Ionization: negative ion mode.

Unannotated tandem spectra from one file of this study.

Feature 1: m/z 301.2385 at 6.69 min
72.9930|379
301.2389|1000

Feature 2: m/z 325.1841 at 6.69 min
323.1896|126
325.1841|1000

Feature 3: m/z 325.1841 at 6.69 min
152.9958|122
325.1844|1000

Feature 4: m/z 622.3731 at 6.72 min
622.3732|1000

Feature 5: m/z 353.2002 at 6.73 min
96.9602|143
353.2006|1000

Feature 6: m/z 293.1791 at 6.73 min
293.1791|1000

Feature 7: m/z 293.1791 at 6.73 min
96.9601|225
293.1794|1000

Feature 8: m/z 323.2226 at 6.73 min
323.2226|1000

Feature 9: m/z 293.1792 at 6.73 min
96.9602|1000
293.1794|590

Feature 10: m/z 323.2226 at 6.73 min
279.2329|1000
323.2240|117

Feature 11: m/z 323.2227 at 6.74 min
279.2330|1000
323.2231|151

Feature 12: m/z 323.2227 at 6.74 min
279.2328|1000
323.2236|189

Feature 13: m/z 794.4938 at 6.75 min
794.4939|1000

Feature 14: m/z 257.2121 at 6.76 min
211.2069|282
257.2125|1000

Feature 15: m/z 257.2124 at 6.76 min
257.2125|1000

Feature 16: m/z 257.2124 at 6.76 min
211.2070|474
257.2126|1000

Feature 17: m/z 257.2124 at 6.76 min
211.2070|553
257.2126|1000

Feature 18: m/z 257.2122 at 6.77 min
211.2069|295
257.2125|1000

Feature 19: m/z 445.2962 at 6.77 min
375.2543|409
445.2955|1000

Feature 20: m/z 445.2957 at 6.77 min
375.2538|256
445.2959|1000

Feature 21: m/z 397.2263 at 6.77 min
397.2263|1000

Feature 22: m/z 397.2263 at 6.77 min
96.9601|146
397.2267|1000

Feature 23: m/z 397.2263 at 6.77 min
96.9601|147
397.2268|1000

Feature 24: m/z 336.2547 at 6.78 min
74.0246|1000
336.2550|602

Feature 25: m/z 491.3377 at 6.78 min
445.3325|1000
491.3404|703

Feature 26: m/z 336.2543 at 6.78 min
74.0245|551
336.2547|1000

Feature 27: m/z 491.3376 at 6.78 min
336.2543|874
337.2578|184
491.3377|1000

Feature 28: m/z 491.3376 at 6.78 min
445.3334|733
491.3320|1000

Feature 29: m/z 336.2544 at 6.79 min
74.0245|562
336.2547|1000

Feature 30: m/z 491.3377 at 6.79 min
445.3328|847
491.3353|1000

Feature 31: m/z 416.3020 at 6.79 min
416.3021|1000

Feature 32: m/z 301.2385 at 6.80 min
72.9929|386
301.2391|1000

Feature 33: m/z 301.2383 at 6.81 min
297.2434|178
301.2383|1000

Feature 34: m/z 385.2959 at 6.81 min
323.2960|70
339.2907|251
385.2964|1000

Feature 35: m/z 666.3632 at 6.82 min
666.3632|1000

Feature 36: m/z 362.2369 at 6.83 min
79.9572|22
362.2374|1000

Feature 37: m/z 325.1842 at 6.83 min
152.9959|39
325.1847|1000

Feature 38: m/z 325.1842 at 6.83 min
152.9956|118
325.1843|1000

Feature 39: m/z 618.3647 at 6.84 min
618.3647|1000

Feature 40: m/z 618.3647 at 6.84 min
72.9929|227
86.0246|55
130.0510|87
618.3654|1000

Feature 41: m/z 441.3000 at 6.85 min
295.2276|671
441.3003|1000

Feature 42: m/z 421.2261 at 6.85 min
80.9650|834
152.9957|42
421.2267|1000

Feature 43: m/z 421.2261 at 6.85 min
80.9650|771
152.9959|53
421.2256|1000

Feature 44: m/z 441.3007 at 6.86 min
309.2590|242
379.3010|307
441.3029|1000

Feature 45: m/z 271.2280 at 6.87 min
271.2281|1000

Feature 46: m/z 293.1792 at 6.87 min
96.9601|229
293.1794|1000

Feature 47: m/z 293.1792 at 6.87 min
96.9602|235
293.1795|1000

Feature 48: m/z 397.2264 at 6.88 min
96.9600|183
397.2266|1000

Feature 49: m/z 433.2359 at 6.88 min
433.2359|1000

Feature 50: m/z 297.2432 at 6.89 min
297.2433|1000

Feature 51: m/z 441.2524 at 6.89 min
441.2523|1000
